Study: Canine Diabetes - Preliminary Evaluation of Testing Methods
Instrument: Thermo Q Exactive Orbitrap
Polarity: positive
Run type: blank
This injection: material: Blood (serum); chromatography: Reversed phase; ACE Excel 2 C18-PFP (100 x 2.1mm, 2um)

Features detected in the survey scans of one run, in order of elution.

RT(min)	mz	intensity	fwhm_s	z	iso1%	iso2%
13.99	89.0081	6.1e5	4	-	-	-
13.99	128.1180	1.2e5	2	-	-	-
13.99	98.5149	1.1e5	13	-	-	-
13.99	126.1025	1.0e5	1	-	-	-
14.00	84.0576	8.9e4	2	-	-	-
14.00	102.0659	8.9e4	9	-	-	-
14.00	316.3202	1.2e5	3	-	-	-
14.01	89.0081	5.9e5	3	-	-	-
14.02	181.9879	3.8e5	267	-	-	-
14.02	109.0225	5.0e5	3	-	-	-
14.02	112.0504	1.1e5	24	-	-	-
14.02	92.0064	9.3e4	3	-	-	-
14.02	70.9910	1.4e5	4	-	-	-
14.03	410.3465	1.6e5	2	1	35	-
14.03	88.5089	9.6e4	5	-	-	-
14.04	134.0317	1.0e5	6	-	-	-
14.06	91.0084	2.7e5	7	-	-	-
14.06	113.0704	2.2e5	1	-	-	-
14.06	84.0575	9.9e4	1	-	-	-
14.06	140.0817	9.7e4	1	-	-	-
14.07	89.0081	6.3e5	2	-	-	-
14.07	92.5031	2.4e5	2	-	-	-
14.07	109.0225	5.3e5	2	-	-	-
14.07	91.0083	2.8e5	2	-	-	-
14.07	92.0063	1.2e5	7	-	-	-
14.08	131.0222	1.2e5	69	-	-	-
14.08	432.7624	2.6e5	82	-	-	-
14.09	74.0600	4.2e5	20	-	-	-
14.09	89.0081	5.2e5	2	-	-	-
14.09	806.5635	1.1e5	82	-	-	-
14.10	128.1180	1.4e5	4	-	-	-
14.10	126.1026	1.1e5	1	-	-	-
14.10	140.0816	1.1e5	4	-	-	-
14.11	92.5031	2.4e5	5	-	-	-
14.11	261.2418	1.1e5	2	-	-	-
14.11	91.0084	2.8e5	3	-	-	-
14.11	349.2937	1.8e5	2	1	27	-
14.11	111.0540	1.2e5	8	-	-	-
14.11	128.0818	9.9e4	2	-	-	-
14.12	89.0081	5.7e5	1	-	-	-
14.12	366.3204	4.8e5	2	1	21	-
14.12	249.1841	4.3e5	2	1	16	-
14.12	371.2758	1.9e5	2	1	24	-
14.12	103.0864	1.8e5	1	-	-	-
14.12	126.1025	1.4e5	2	-	-	-
14.12	91.0055	1.1e5	5	-	-	-
14.12	283.2624	8.9e4	3	-	-	-
14.12	110.9901	2.6e5	17	-	-	-
14.13	429.3719	1.1e5	45	-	-	-
14.13	109.0225	5.8e5	3	-	-	-
14.14	113.0705	2.1e5	2	-	-	-
14.14	363.2187	3.1e5	2	1	26	-
14.14	84.0576	9.2e4	4	-	-	-
14.15	70.9910	1.5e5	8	-	-	-
14.16	91.0084	2.8e5	5	-	-	-
14.16	89.0081	5.8e5	3	-	-	-
14.17	282.9096	1.0e5	85	-	-	-
14.17	92.0063	1.0e5	2	-	-	-
14.17	300.2890	1.6e5	4	1	20	-
14.17	84.0576	1.0e5	3	-	-	-
14.18	203.1061	3.9e5	2	1	15	-
14.18	322.2369	1.6e5	2	-	-	-
14.18	318.0627	1.4e5	2	-	-	-
14.18	228.5926	1.1e5	3	2	35	-
14.18	208.0795	1.1e5	2	-	-	-
14.18	219.6065	9.2e4	2	-	-	-
14.18	322.2942	6.2e5	3	1	16	-
14.18	305.2677	3.3e5	3	1	23	-
14.18	255.2311	1.1e5	3	-	-	-
14.19	89.0081	5.5e5	2	-	-	-
14.19	327.2497	3.2e5	3	1	27	-
14.19	161.0957	1.7e5	2	-	-	-
14.19	126.1025	1.2e5	1	-	-	-
14.19	113.0705	2.2e5	2	-	-	-
14.19	103.0864	1.8e5	3	-	-	-
14.20	92.0063	1.0e5	1	-	-	-
14.21	92.5031	2.5e5	7	-	-	-
14.21	70.9910	1.6e5	1	-	-	-
14.21	213.1843	1.7e5	4	-	-	-
14.21	435.2632	1.3e5	53	1	36	-
14.22	109.0225	5.4e5	15	-	-	-
14.22	92.0062	1.0e5	1	-	-	-
14.22	81.5204	6.5e5	3	-	-	-
14.23	140.0816	1.2e5	1	-	-	-
14.23	113.0705	2.9e5	1	-	-	-
14.23	70.9910	1.4e5	1	-	-	-
14.23	112.0501	1.1e5	10	-	-	-
14.23	228.2680	2.0e5	4	-	-	-
14.23	78.9987	9.8e4	20	-	-	-
14.23	84.0576	9.0e4	4	-	-	-
14.25	283.2624	1.8e5	2	1	19	-
14.25	91.0053	9.7e4	1	-	-	-
14.25	111.9850	9.5e4	10	-	-	-
14.25	91.0080	2.6e5	2	-	-	-
14.25	70.9910	1.5e5	2	-	-	-
14.25	110.8969	1.1e5	1	-	-	-
14.25	93.5030	9.2e4	9	-	-	-
14.25	103.0864	2.2e5	5	-	-	-
14.25	111.0534	1.5e5	2	-	-	-
14.26	102.0911	1.0e5	119	-	-	-
14.27	91.0084	2.8e5	4	-	-	-
14.27	98.5149	9.9e4	8	-	-	-
14.27	92.0064	9.1e4	1	-	-	-
14.28	139.0750	1.3e5	2	-	-	-
14.28	111.1422	1.1e5	3	-	-	-
14.28	251.1998	3.9e5	2	1	20	-
14.28	261.2417	2.1e5	3	1	21	-
14.28	283.2238	1.2e5	2	-	-	-
14.28	110.8969	1.1e5	2	-	-	-
14.29	433.2638	1.2e5	58	-	-	-
14.29	130.0347	8.9e4	5	-	-	-
14.29	89.0081	5.3e5	2	-	-	-
14.29	219.1737	4.8e5	2	1	18	-
14.29	70.9909	1.5e5	1	-	-	-
14.29	502.3723	1.2e5	3	1	32	-
14.29	361.1659	1.1e5	54	-	-	-
14.30	84.0575	8.6e4	2	-	-	-
14.30	434.2635	2.6e5	147	-	-	-
14.30	432.2637	1.3e5	40	-	-	-
14.30	81.5204	6.1e5	4	-	-	-
14.32	81.5204	6.1e5	6	-	-	-
14.32	113.0705	2.8e5	1	-	-	-
14.32	140.0816	1.3e5	1	-	-	-
14.32	84.0576	8.8e4	3	-	-	-
14.32	92.5031	2.3e5	3	-	-	-
14.32	269.2468	2.1e5	2	1	20	-
14.33	70.9909	1.6e5	1	-	-	-
14.33	283.2624	1.3e5	2	1	13	-
14.33	92.0062	1.0e5	5	-	-	-
14.34	91.0083	2.7e5	1	-	-	-
14.34	407.7478	1.3e5	83	-	-	-
14.34	70.9910	1.7e5	20	-	-	-
14.35	89.0081	5.7e5	3	-	-	-
14.35	419.7472	2.1e5	81	-	-	-
14.36	458.3466	1.9e5	4	1	38	-
14.36	92.5031	2.3e5	2	-	-	-
14.37	570.4560	1.0e5	6	1	31	-
14.38	89.0081	5.3e5	1	-	-	-
14.39	110.9888	2.4e5	8	-	-	-
14.39	92.5031	2.3e5	2	-	-	-
14.40	98.5150	9.1e4	32	-	-	-
14.40	310.3093	1.3e5	2	1	29	-
14.40	328.3200	1.7e5	3	1	28	-
14.40	123.0488	1.2e5	12	-	-	-
14.41	89.0081	5.6e5	2	-	-	-
14.41	414.3203	2.5e5	4	1	30	-
14.41	419.2761	1.3e5	3	1	28	-
14.42	81.5204	5.3e5	3	-	-	-
14.42	109.0225	4.4e5	3	-	-	-
14.42	91.5020	1.4e5	70	-	-	-
14.42	92.0060	1.0e5	4	-	-	-
14.43	478.3290	9.9e4	21	-	-	-
14.44	89.0081	5.4e5	1	-	-	-
14.44	283.2624	4.3e5	2	1	22	-
14.45	420.2477	1.2e5	16	-	-	-
14.46	128.1180	2.0e5	2	-	-	-
14.46	126.1025	1.5e5	2	-	-	-
14.46	84.0576	9.8e4	3	-	-	-
14.47	227.2000	1.5e5	6	-	-	-
14.47	614.4832	1.3e5	4	-	-	-
14.47	92.0061	1.1e5	2	-	-	-
14.48	227.1273	9.0e4	4	-	-	-
14.49	89.0081	5.7e5	3	-	-	-
14.49	375.2496	1.3e5	4	1	14	-
14.49	91.0083	2.8e5	4	-	-	-
14.49	102.0658	9.7e4	28	-	-	-
14.49	110.8965	9.2e4	1	-	-	-
14.50	81.5204	4.8e5	3	-	-	-
14.50	370.2940	2.2e5	4	-	-	-
14.50	89.0081	5.4e5	1	-	-	-
14.50	92.5031	2.4e5	7	-	-	-
14.51	81.5204	4.6e5	1	-	-	-
14.51	310.3094	1.4e5	3	1	28	-
14.52	90.5258	6.0e5	19	-	-	-
14.52	433.7630	4.8e5	161	-	-	-
14.52	91.0083	2.7e5	2	-	-	-
14.52	103.0864	2.1e5	3	-	-	-
14.52	328.3200	1.4e5	2	1	24	-
14.52	128.0818	1.1e5	3	-	-	-
14.52	487.3592	9.8e4	6	-	-	-
14.52	92.0064	9.4e4	2	-	-	-
14.52	277.1790	6.3e5	2	1	20	-
14.52	262.1429	2.7e5	2	1	20	-
14.52	570.4560	1.4e5	6	-	-	-
14.53	89.0080	5.1e5	1	-	-	-
14.54	89.0081	5.3e5	2	-	-	-
14.54	113.0705	3.5e5	1	-	-	-
14.54	420.7478	1.2e5	21	2	35	-
14.55	103.0864	2.1e5	1	-	-	-
14.55	128.1180	1.7e5	1	-	-	-
14.55	126.1025	1.6e5	1	-	-	-
14.55	140.0816	1.8e5	1	-	-	-
14.55	221.1531	1.2e5	2	-	-	-
14.56	84.0576	1.0e5	7	-	-	-
14.56	92.0064	9.2e4	2	-	-	-
14.56	468.3888	1.5e5	2	-	-	-
14.56	830.5665	9.6e4	86	-	-	-
14.57	110.8967	8.6e4	3	-	-	-
14.57	81.5204	4.5e5	3	-	-	-
14.57	283.2623	4.0e5	2	1	18	-
